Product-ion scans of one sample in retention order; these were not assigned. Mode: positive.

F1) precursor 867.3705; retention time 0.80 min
71.0739 [165]
122.1305 [189]
453.1664 [999]
719.3649 [228]
747.5336 [239]
818.7109 [219]

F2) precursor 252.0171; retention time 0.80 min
60.7449 [457]
79.7258 [459]
80.1890 [469]
97.7542 [608]
121.7039 [554]
185.1576 [523]
229.0002 [999]

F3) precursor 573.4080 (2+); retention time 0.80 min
84.8408 [783]
92.1612 [935]
94.2467 [866]
122.8687 [999]
149.7322 [939]
199.9558 [882]
214.5872 [827]
358.2130 [991]
405.9565 [911]

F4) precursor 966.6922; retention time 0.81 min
79.0991 [702]
226.2322 [982]
665.7781 [927]
771.7466 [999]

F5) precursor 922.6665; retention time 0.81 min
116.8715 [678]
143.1571 [702]
184.0696 [818]
196.7843 [811]
427.0818 [999]
809.4635 [875]

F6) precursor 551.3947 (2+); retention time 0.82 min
80.2440 [805]
82.0740 [672]
84.3355 [836]
97.7132 [711]
107.8912 [789]
114.2273 [759]
129.5796 [747]
223.4944 [829]
230.7715 [999]
232.4066 [879]
287.9705 [826]
323.8003 [837]
350.5197 [907]

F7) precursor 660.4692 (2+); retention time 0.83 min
162.8036 [999]
184.2480 [857]
620.0086 [959]

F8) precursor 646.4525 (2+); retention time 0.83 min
89.0603 [765]
90.0352 [473]
91.3477 [414]
92.1550 [999]
126.0749 [552]
156.6101 [435]
182.4045 [475]
193.7607 [533]
370.2274 [510]
455.1887 [527]
552.3055 [731]
697.9227 [627]
1216.3848 [560]

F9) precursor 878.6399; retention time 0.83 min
179.8824 [847]
240.1593 [812]
358.3204 [999]
370.4020 [946]

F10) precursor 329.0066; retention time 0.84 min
75.9591 [37]
80.0135 [35]
104.9927 [999]
227.0227 [53]
247.0047 [195]
310.2713 [37]

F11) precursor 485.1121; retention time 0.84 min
80.9310 [597]
87.9721 [710]
204.8880 [999]
408.4831 [821]
485.1118 [931]

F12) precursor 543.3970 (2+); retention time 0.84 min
82.1693 [713]
86.0497 [648]
112.3612 [749]
137.9711 [791]
175.1384 [772]
210.3990 [738]
217.1957 [705]
230.4706 [829]
261.7666 [794]
299.4460 [800]
342.9699 [817]
522.9293 [999]
854.2199 [876]

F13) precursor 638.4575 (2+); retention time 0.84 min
89.0606 [478]
92.1556 [999]
359.1739 [597]
359.2176 [568]
441.6354 [568]

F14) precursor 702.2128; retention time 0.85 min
84.0188 [436]
91.0581 [999]
132.0429 [544]
288.1797 [475]
419.9198 [540]
428.2617 [653]
460.9402 [599]
544.7953 [572]

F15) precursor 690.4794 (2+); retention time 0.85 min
137.6570 [828]
257.3007 [801]
477.0258 [867]
673.3925 [999]
735.8121 [879]

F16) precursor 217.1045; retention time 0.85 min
56.2304 [131]
56.3413 [127]
68.7896 [142]
82.3052 [132]
86.4202 [135]
129.5551 [181]
159.5161 [135]
196.4552 [142]
217.1052 [999]

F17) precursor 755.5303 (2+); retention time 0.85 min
121.0273 [928]
175.7321 [799]
176.6071 [876]
391.5878 [896]
415.1773 [999]
493.6086 [959]
545.7034 [908]

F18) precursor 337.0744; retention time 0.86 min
87.9851 [36]
217.8018 [47]
223.2762 [39]
337.0747 [999]

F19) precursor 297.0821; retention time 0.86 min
51.0044 [31]
67.9112 [30]
73.0478 [41]
91.0579 [191]
94.0615 [44]
119.8902 [44]
173.1552 [42]
225.0431 [112]
266.9991 [173]
281.0504 [273]
283.0302 [999]

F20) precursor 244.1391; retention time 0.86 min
101.0091 [57]
119.0191 [999]
124.0245 [24]
137.0296 [614]
142.0351 [622]
160.0454 [300]
161.0659 [725]
179.0525 [34]
179.0764 [679]
184.0823 [52]
203.1116 [30]

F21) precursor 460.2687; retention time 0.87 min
119.0858 [999]
135.0806 [321]
149.9250 [157]
151.9759 [159]
428.8932 [233]

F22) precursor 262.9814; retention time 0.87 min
87.8729 [118]
104.9928 [999]
119.0194 [624]
137.0296 [523]
161.0659 [830]
179.0769 [820]
227.2395 [113]

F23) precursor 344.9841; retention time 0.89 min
75.9021 [95]
81.9816 [81]
104.9927 [999]
243.8088 [95]
261.0304 [348]
262.9816 [300]

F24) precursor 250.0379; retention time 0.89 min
82.0103 [623]
119.9072 [582]
229.0018 [875]
247.0111 [999]

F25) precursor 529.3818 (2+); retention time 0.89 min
82.0725 [638]
129.5755 [689]
130.9402 [730]
193.9839 [667]
266.8030 [999]
387.4893 [726]
472.7833 [775]
726.7772 [981]
754.3680 [816]
883.8874 [868]

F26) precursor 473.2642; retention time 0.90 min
59.0613 [999]

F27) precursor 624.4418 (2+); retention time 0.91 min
89.0603 [983]
127.1354 [690]
136.5693 [610]
211.0495 [686]
267.5975 [614]
289.6466 [794]
551.3849 [836]
751.1274 [909]
880.1301 [999]

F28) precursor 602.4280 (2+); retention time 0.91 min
88.7775 [704]
89.0604 [883]
106.4186 [781]
117.7988 [752]
120.5212 [772]
151.0384 [820]
649.5947 [999]
687.8810 [843]
1015.1584 [955]

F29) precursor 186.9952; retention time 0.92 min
65.8304 [24]
73.4528 [25]
104.9927 [999]
105.8080 [27]
131.5360 [28]
172.2284 [29]
177.4750 [29]
180.5613 [33]

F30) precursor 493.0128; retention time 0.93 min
104.9933 [999]
124.1655 [658]
193.0145 [878]
241.0694 [676]
247.0034 [961]
286.7290 [684]

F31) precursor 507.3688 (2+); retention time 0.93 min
75.7724 [469]
86.7682 [487]
92.1551 [999]
97.2131 [409]
100.4430 [436]
155.5157 [482]
194.2845 [525]
346.2039 [495]
362.0524 [584]
487.0038 [505]
491.2654 [639]
843.4365 [523]

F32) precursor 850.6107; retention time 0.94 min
59.0500 [558]
225.1952 [796]
436.8288 [743]
456.2932 [707]
499.8254 [690]
569.6888 [783]
570.9081 [941]
682.3568 [999]
765.2623 [924]
845.1322 [743]

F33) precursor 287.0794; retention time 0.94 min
55.1472 [561]
57.1448 [454]
59.8203 [434]
65.3296 [478]
80.0244 [476]
81.4022 [713]
90.3162 [521]
100.9422 [487]
139.7637 [546]
170.5919 [628]
227.0218 [999]
248.4506 [554]

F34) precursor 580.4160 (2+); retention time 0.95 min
94.7694 [739]
96.5735 [835]
106.2406 [799]
220.3352 [999]
307.7519 [923]

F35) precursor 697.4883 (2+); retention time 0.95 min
98.3808 [883]
101.3293 [992]
108.2302 [859]
113.6929 [851]
137.2067 [965]
206.7361 [951]
262.2525 [999]

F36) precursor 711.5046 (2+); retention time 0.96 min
113.9682 [780]
136.9898 [828]
149.7719 [684]
408.3135 [999]
429.0530 [779]
570.4387 [751]
729.3032 [915]

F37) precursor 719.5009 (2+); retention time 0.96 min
105.4250 [704]
149.9896 [729]
153.5670 [937]
197.5402 [808]
536.6823 [918]
653.6938 [999]

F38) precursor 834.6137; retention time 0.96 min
85.0002 [684]
280.3399 [774]
315.2474 [886]
366.4189 [912]
736.6895 [999]
792.5017 [855]

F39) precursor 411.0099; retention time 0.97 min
94.0453 [255]
104.9928 [999]
247.0040 [580]
369.9375 [300]
383.7921 [245]

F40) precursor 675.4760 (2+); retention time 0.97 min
109.4353 [922]
113.0234 [859]
155.3924 [855]
170.2578 [862]
192.4303 [819]
225.7948 [736]
238.6983 [818]
262.3252 [769]
285.5061 [999]
400.6879 [852]
471.8401 [769]

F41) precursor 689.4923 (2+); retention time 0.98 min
210.8907 [895]
378.3894 [999]
411.3458 [767]

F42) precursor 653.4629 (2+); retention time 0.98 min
130.7231 [739]
151.3864 [894]
383.3511 [815]
492.4084 [839]
1040.6617 [999]

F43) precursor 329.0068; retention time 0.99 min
60.1500 [38]
70.2278 [43]
90.2862 [42]
104.9928 [999]
116.6063 [45]
126.5994 [45]
128.9545 [53]
247.0045 [190]

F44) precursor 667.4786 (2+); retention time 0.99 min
92.1616 [999]
97.3277 [590]
101.2224 [687]
118.3462 [545]
119.6272 [547]
166.4507 [525]
265.2840 [545]
271.2237 [555]
413.2777 [643]
451.3703 [560]
1089.5054 [706]
1132.5535 [719]

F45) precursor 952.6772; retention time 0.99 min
99.9863 [809]
209.2432 [790]
228.8271 [764]
352.3806 [857]
396.4283 [999]
435.4247 [919]

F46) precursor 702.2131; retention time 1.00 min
79.9451 [734]
91.0261 [849]
255.7507 [855]
297.9720 [863]
320.9291 [972]
398.8623 [999]

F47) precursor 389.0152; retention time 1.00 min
73.1031 [393]
98.8860 [362]
104.9930 [999]
169.9510 [396]
210.9086 [392]
230.2773 [456]
241.1189 [413]
292.0963 [457]
307.9199 [433]

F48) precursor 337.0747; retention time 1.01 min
53.6558 [48]
65.9109 [60]
93.8255 [52]
107.3768 [57]
115.7176 [62]
141.8816 [61]
271.3694 [65]
337.0750 [999]

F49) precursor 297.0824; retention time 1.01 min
73.0477 [66]
78.0698 [51]
91.0581 [192]
122.8404 [52]
225.0436 [113]
251.0074 [46]
265.0187 [68]
266.9995 [144]
281.0509 [235]
283.0305 [999]

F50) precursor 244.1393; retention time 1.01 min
101.0091 [106]
119.0192 [999]
124.0253 [31]
137.0295 [703]
142.0349 [675]
160.0456 [373]
161.0659 [922]
179.0390 [32]
179.0530 [38]
179.0763 [814]
184.0825 [54]
221.1245 [26]

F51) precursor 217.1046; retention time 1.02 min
55.2984 [111]
57.2728 [108]
58.1884 [108]
61.1276 [108]
66.6050 [131]
75.8382 [145]
90.4216 [117]
123.5651 [142]
184.8906 [136]
217.1053 [999]

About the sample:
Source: Homo sapiens
MS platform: Thermo Scientific Q Exactive Orbitrap
Treatment: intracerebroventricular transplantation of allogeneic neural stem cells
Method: lipidomics positive mode
Material: cerebrospinal fluid
Time: 1 month after transplantation
Clinical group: secondary progressive multiple sclerosis
Sample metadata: time group: FU1
Title: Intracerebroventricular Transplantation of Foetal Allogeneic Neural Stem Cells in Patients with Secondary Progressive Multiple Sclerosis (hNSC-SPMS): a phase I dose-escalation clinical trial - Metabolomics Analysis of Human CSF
